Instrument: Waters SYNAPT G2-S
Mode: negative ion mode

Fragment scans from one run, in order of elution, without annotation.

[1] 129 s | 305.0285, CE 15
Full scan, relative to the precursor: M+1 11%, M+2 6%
MZ height
123.0443 999
163.0750 865
305.0281 682
101.0239 471
225.0736 374
207.0638 138
122.0366 132
208.0354 130
164.0781 119
145.0644 99
164.0454 93
209.0391 93
194.0161 82
121.0292 81
124.0469 78
150.0270 74
149.0215 71
224.0612 61
165.0502 61
93.0341 58
193.0118 56
95.0498 51
161.0601 49
226.0768 42
180.0104 40
163.0373 38
135.0436 37
96.9596 36

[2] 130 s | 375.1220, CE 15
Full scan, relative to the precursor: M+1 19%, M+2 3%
MZ height
123.0436 999
202.9999 882
299.0739 143
113.0240 95
201.1118 72
199.0950 55
85.0294 54
139.0402 50
122.0364 48
375.1210 44
121.0279 43
145.0132 43
357.1167 40
295.1090 36
117.0192 35
258.0379 35
232.0638 34
95.0144 33
163.0677 33
193.0112 32
368.1997 31
59.0135 31
193.0305 30
153.0451 27
213.0086 27
187.9783 25
83.8936 24
134.0356 24

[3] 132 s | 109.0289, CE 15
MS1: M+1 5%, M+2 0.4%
MZ height
109.0285 999
65.9180 77

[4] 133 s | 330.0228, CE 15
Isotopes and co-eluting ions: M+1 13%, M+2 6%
MZ height
191.0566 999
163.0627 835
147.0438 774
206.0795 673
190.0483 508
250.0688 463
148.0511 420
134.0354 370
178.0856 282
330.0244 214
164.0643 175
207.0844 138
148.0462 120
251.0735 113
121.0290 101
105.0342 99
192.0594 95
162.0312 81
135.0426 77
177.0543 70
193.0602 58
149.0574 57
162.0551 55
157.0861 46
132.0205 44
158.0378 43
79.9561 39
129.0334 39

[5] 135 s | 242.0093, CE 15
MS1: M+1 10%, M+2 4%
MZ height
163.0386 999
124.0068 956
147.0322 299
162.0547 239
79.9579 166
106.9804 129
119.0485 116
164.0424 77
162.0291 67
161.0242 53
167.0704 41
148.0334 36
126.0069 33
150.0306 30
165.0534 30
120.0450 29
163.0762 28
118.0303 27
107.0493 26
196.1350 23
228.2087 22

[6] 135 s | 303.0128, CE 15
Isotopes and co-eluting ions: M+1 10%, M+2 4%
MZ height
223.0599 999
235.0557 625
124.0054 522
178.0553 361
267.0964 356
301.2191 350
196.8807 340
208.0393 315
245.0742 312
232.0402 296
163.0711 291
111.0453 280
193.0130 269
137.0554 253
198.9900 253
179.0700 232
119.0492 226
197.1185 226
175.0232 221
183.1012 215
163.0372 210
165.0545 210
114.0938 199
285.1273 199
98.9561 194
130.9428 194
210.0550 194
226.0579 189

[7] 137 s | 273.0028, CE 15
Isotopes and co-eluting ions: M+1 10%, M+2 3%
MZ height
134.0363 999
193.0488 753
149.0595 636
195.0642 420
178.0257 377
136.0520 241
135.0430 240
133.0282 199
151.0739 85
196.0672 75
108.0211 74
135.0369 66
194.0513 54
192.0651 39
195.0261 25
180.0313 24
180.0407 23
96.9591 21
147.0422 21

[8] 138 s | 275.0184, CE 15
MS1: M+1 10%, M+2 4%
MZ height
195.0646 999
123.0072 481
135.0441 307
136.0520 226
182.0213 192
166.9977 167
134.0348 162
197.0433 140
275.0145 125
149.0583 113
196.0681 113
193.0477 110
150.0613 100
121.0635 94
135.0401 91
79.9561 80
196.0061 75
165.0547 73
150.0661 72
181.0182 72
174.0134 61
124.0125 59
180.0371 56
92.0503 56
124.0465 54
151.0650 54
113.0268 52
106.0670 51

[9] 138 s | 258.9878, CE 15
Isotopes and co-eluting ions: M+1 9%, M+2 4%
MZ height
135.0439 999
179.0340 681
108.0452 634
136.0497 203
163.0398 200
180.0658 163
134.0367 133
137.0595 101
179.0690 98
118.0292 90
180.0372 70
122.0367 67
107.0366 63
138.0514 58
174.0522 50
97.0652 45
98.9544 45
181.0696 43
114.0518 41
166.0263 40
145.0512 40
124.0407 38
175.0384 38
119.9020 36
109.0480 35
243.2445 35
79.9568 33
91.0548 33

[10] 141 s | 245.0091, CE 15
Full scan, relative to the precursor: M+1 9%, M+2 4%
MZ height
121.0649 999
165.0542 531
119.0494 409
245.0095 200
106.0421 171
122.0681 101
166.0576 82
120.0538 57
167.0335 53

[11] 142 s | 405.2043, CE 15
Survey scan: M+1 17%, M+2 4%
MZ height
405.2039 999
172.9891 813
212.0012 442
213.0056 397
230.0791 397
151.0379 346
161.0209 320
329.0946 314
233.0076 301
170.0323 269
137.0587 250
229.1429 250
140.9627 243
165.0092 230
345.0881 230
85.0267 221
95.0135 218
206.0523 192
233.0251 186
325.9692 186
87.0107 179
177.0396 173
193.0349 173
201.0201 173
297.0424 173
181.0417 166
232.0652 166
343.1700 166

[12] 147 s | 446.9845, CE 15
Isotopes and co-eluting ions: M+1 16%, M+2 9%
MZ height
211.9997 999
213.0035 102
80.9644 48
213.9958 43
402.1273 42
132.0411 37
79.9585 37
271.1558 26
127.0498 26
110.0240 25
328.0770 25
360.9961 23
403.1969 22

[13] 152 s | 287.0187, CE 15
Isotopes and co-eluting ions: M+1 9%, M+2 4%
MZ height
207.0642 999
163.0753 778
208.0677 108
287.0191 100
122.0369 96
164.0788 93
161.0597 36
109.0287 33
135.0438 20

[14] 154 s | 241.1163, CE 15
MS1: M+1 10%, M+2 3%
MZ height
162.0554 999
147.0317 458
118.0297 140
134.0605 100
163.0592 97
163.0748 95
148.0364 40
197.1283 34
161.0598 22
119.0489 21

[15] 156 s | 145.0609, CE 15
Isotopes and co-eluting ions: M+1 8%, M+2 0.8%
MZ height
86.9220 999
59.5714 410
118.0290 274

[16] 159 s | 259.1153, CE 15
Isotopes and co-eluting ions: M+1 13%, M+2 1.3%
MZ height
179.0700 999
121.0289 447
180.0742 142
93.0342 71
122.0317 67
109.0306 41
177.0550 34
127.0512 34
145.0602 30
150.0574 27
137.0598 25
110.0305 25
57.0358 23
109.0403 21
181.0863 21

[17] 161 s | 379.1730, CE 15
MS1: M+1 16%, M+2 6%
MZ height
379.1731 999
361.1630 62
96.9597 25
362.1664 13

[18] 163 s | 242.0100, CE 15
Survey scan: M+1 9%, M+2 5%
MZ height
165.0908 999
164.0836 280
149.0593 125
150.0678 116
122.0369 71
134.0367 54
166.0954 51
135.0443 34
165.0544 26
121.0662 25
147.0340 25

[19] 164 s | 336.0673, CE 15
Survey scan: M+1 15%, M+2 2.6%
MZ height
231.0683 999
137.0219 938
157.9806 862
188.0388 787
149.9071 726
167.0318 711
184.0047 696
291.0107 696
96.9617 666
71.0139 651
164.0680 620
292.1549 620
187.0539 605
205.0967 605
139.0212 569
114.0522 545
244.0730 545
292.0087 515
188.0059 484
257.0467 469
275.0553 439
224.0651 424
231.9938 409
105.0186 378
245.0351 378
113.0622 369
192.0023 363
229.0960 363

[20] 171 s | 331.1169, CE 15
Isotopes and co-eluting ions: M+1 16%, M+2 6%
MZ height
331.1171 999
301.0708 199
96.9601 39
181.0166 32
302.0735 24
177.1266 17
221.1167 10
79.9569 10
303.0740 7
316.0911 6
116.0512 5
289.0659 5
107.0494 5

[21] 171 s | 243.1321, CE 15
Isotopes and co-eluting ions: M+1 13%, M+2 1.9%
MZ height
165.0542 999
122.0361 129
180.9894 129
136.0152 95
166.0610 87
149.0622 80
178.9962 72
165.0904 61
148.0527 57

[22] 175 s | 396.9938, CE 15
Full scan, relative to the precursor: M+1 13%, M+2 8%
MZ height
187.0044 999
107.0493 372
188.0079 74
79.9566 42
189.0003 36
108.0523 32

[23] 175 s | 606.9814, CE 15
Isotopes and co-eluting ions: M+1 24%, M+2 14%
MZ height
187.0047 999
396.9935 237
107.0490 128
188.0079 67
398.9957 37
188.9999 34
397.9951 31
79.9571 25

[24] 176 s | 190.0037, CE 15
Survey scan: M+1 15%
MZ height
107.0493 999
108.0526 170
109.0547 115
81.9523 32
110.0564 26
105.0342 22

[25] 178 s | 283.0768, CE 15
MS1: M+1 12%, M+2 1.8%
MZ height
107.0493 999
108.0530 122
99.0076 46
85.0299 40
113.0244 32
106.0403 24
283.0736 21

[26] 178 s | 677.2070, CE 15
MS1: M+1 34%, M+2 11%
MZ height
187.0042 999
107.0493 109
188.0074 96
188.9993 40

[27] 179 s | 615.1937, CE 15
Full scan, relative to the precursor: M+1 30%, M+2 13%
MZ height
187.0047 999
107.0493 167
189.0002 100
377.0751 87
79.9559 38

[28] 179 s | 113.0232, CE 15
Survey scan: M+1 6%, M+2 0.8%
MZ height
99.9240 999

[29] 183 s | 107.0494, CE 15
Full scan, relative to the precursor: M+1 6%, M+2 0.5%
MZ height
59.3047 999
107.0494 972
73.6446 410
58.1252 395
80.2007 246
64.7777 233
85.1137 205

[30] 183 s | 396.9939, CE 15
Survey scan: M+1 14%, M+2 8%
MZ height
187.0053 999
107.0497 316
188.0088 60
79.9577 57
189.0028 46

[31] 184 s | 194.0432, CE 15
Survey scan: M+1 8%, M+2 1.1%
MZ height
93.0344 999
150.0556 887
94.0371 193
92.0603 148
121.0291 115
118.0285 100
119.0494 57
151.0589 51
162.0299 42

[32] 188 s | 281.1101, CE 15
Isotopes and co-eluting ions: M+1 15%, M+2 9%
MZ height
145.0601 999
127.0495 776
128.0352 272
109.0402 204
129.0390 87
201.0657 76
186.0408 73
84.0450 71
107.0506 45
185.0335 40
109.0649 37
140.1086 36
146.0238 35
146.0651 35
159.0364 33
118.0291 32
203.0685 30
202.0655 27
146.0611 26
239.0812 25
159.0311 25
156.0327 24
149.9058 21

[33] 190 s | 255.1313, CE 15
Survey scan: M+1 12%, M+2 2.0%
MZ height
145.0606 999
127.0505 715
109.0404 321
128.0333 257
128.0516 153
146.0639 111
193.1334 104
101.0731 102
129.0380 75
84.0451 65
159.0796 64
120.0187 45
161.9645 34
107.0511 32
133.0286 31
150.1869 31
211.9888 28
179.0681 27
209.0802 26
74.0237 21
137.0617 21
126.9905 20

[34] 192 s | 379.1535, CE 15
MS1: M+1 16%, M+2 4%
MZ height
379.1528 999
185.1157 330
113.0965 222
113.0239 215
172.9938 163
157.1193 134
184.1446 104
95.9800 100
207.0650 94
241.0460 94
245.0685 92
203.1272 90
95.0137 86
149.9049 81
247.8082 79
131.0337 77
301.0687 71
123.0332 69
249.9247 69
298.1033 69
205.0832 67
219.0850 67
363.1551 67
286.0434 65
168.1110 63
296.8887 63
159.1003 62
291.1899 60

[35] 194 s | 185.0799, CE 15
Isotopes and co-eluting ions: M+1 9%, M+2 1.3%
MZ height
107.0498 999
123.0798 224
141.0916 158
144.0426 86
121.0691 67
108.0531 63
124.0843 57
95.0488 47
79.9569 37
185.0819 34
142.0959 28
107.1325 26
109.0289 23
111.9173 22
158.1139 21
95.0535 21
50.9867 21
143.0899 20

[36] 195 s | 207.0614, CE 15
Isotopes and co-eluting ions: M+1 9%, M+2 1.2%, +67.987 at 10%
MZ height
207.0610 999
139.0750 250
119.9283 226
120.0806 198
165.0505 198
164.0708 160
154.1914 141
139.0710 121

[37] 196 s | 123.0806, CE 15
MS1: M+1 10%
MZ height
111.8949 999

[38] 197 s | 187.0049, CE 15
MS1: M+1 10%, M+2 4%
MZ height
107.0496 999
108.0527 155
187.0049 116
79.9563 45
105.0317 32
80.9660 25
123.0429 22
50.9839 22
133.0652 21

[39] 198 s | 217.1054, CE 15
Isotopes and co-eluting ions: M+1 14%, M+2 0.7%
MZ height
171.1014 999
155.1051 239
217.1065 210
199.0924 91
156.1105 71
200.1020 59
201.1108 55
101.0969 50
137.0575 39
174.1870 37
128.0693 35
101.0586 34
122.0337 28
171.1443 28
172.1009 25
111.0807 24
143.0576 24
170.8813 22
135.0799 21

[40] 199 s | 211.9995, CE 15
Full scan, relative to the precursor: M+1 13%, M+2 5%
MZ height
132.0443 999
211.9995 413
104.0492 230
133.0459 187
131.0349 109
71.0138 62
104.0547 56
186.0535 52
188.0907 52
167.0688 49
133.0863 39

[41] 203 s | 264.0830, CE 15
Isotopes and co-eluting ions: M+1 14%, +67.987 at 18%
MZ height
145.0604 999
203.1080 578
162.0645 545
128.0321 538
144.0462 433
134.0334 385
220.0955 385
204.0643 345
175.0346 337
181.1203 337
221.0977 329
127.0492 289
136.0570 284
160.0144 273
176.0438 265
146.0652 262
161.0226 257
162.0234 257
161.0448 249
82.0307 225
149.0574 225
146.0604 222
133.0895 185
133.0958 185
151.0345 185
202.0247 185
249.1441 185
203.0361 176

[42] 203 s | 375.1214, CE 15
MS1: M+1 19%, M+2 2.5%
MZ height
85.0298 999
137.0971 889
207.0650 742
297.1080 605
155.1053 586
172.0990 385
309.1216 385
160.0361 348
175.0357 330
241.1418 312
202.0140 293
205.1575 293
146.9599 284
179.0323 284
291.1115 284
289.0267 257
172.0384 247
146.0360 229
332.1505 229
196.9631 220
140.1192 211
242.9989 211
262.3132 211
67.0194 202
292.1233 202
229.0514 192
246.9886 192
78.0510 174

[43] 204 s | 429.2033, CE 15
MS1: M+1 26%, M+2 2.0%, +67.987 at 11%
MZ height
429.2006 999
185.1193 166
113.0237 150
313.1941 147
99.0075 119
157.0156 112
372.8785 90
245.1408 85
151.0068 84
202.9992 73
85.0287 71
101.0221 68
209.1527 68
96.9579 65
217.1180 65
187.1331 64
208.9726 60
322.2094 60
71.0115 57
96.0164 56
288.8889 56
398.1196 56
92.0579 54
209.1148 54
257.1383 54
339.9861 54
257.0750 53
225.1087 51

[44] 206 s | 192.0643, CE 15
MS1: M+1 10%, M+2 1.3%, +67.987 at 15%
MZ height
148.0787 999
135.0426 624
136.0232 579
159.0459 534
151.0755 477
173.1516 454
164.0848 443
93.0333 375
146.9264 340
72.9707 340
181.0179 329
123.1010 295
136.9111 238
131.8931 227
148.9049 227
90.9328 216
157.0880 216
152.0159 193
92.0258 170
171.0631 170

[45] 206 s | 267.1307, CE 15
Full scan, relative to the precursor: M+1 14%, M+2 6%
MZ height
145.0615 999
127.0504 840
109.0394 234
180.0587 181
166.0688 172
74.0228 152
109.0165 148
145.0554 147
128.0549 144
223.0906 144
201.1114 136
134.1589 127
189.0519 127
267.1319 127
147.0070 119
161.0975 111
228.0392 111
147.0643 103
156.9753 103
128.0322 102
225.1842 99
153.0887 90
190.0557 90
209.9961 90
225.1020 86
187.0106 82
123.0486 78
238.0427 78

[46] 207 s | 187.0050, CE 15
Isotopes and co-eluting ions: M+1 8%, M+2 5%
MZ height
107.0501 999
109.0287 109
187.0071 96
108.0513 77
108.0548 64
79.9541 53
149.8977 34
105.0353 30
50.0552 27

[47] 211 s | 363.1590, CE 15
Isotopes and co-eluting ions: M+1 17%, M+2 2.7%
MZ height
363.1603 999
187.1308 760
188.1392 430
153.0929 423
267.1291 275
303.1420 251
287.1074 243
194.0362 222
341.8007 222
127.0748 213
175.0247 192
165.0956 183
109.0006 179
117.9399 166
85.0297 149
232.9954 141
124.0063 136
188.0114 128
127.0324 124
139.0473 124
179.1026 124
235.0836 119
327.1462 119
358.4093 119
112.0158 115
93.0344 111
135.0818 111
152.1151 111

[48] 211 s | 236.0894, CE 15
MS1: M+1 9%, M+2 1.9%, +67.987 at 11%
MZ height
102.9493 999
149.9031 696
171.1052 575
149.0933 439
158.9925 439
157.8567 409
100.9321 333
156.8932 333
195.0680 303
151.0385 257
220.8603 212

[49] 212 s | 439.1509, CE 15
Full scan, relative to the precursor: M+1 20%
MZ height
221.0746 999
219.8580 973
219.0657 907
373.1844 776
166.9089 644
148.0533 526
130.9666 513
310.9825 500
255.0276 486
265.1404 473
271.0549 460
107.0602 433
127.0735 421
233.0800 421
223.0547 408
107.0855 394
263.0816 381
113.0269 368
152.0818 355
174.0712 355
145.9303 342
243.8758 342
324.0871 342
219.1007 329
219.1337 329
220.1373 329
166.9234 316
275.1199 289

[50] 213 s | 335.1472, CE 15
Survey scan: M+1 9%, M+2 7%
MZ height
335.1464 999
213.0876 153
163.0395 119
221.0770 112
137.0214 109
266.0972 70
225.0861 64
236.9227 64
257.0789 64
183.1366 60
256.0938 60
135.0078 57
173.1333 57
145.0287 55
256.1077 55
210.1193 54
255.9755 52
229.0854 50
191.0663 47
50.0176 44
288.1505 42
150.9166 40
225.8641 40
265.0640 40
175.0242 40
182.0222 39
119.0504 37
206.0606 37

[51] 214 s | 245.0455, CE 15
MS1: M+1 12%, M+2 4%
MZ height
165.0906 999
166.0944 145
121.0281 135
122.0356 96
135.0821 46
245.0459 44
147.0792 40
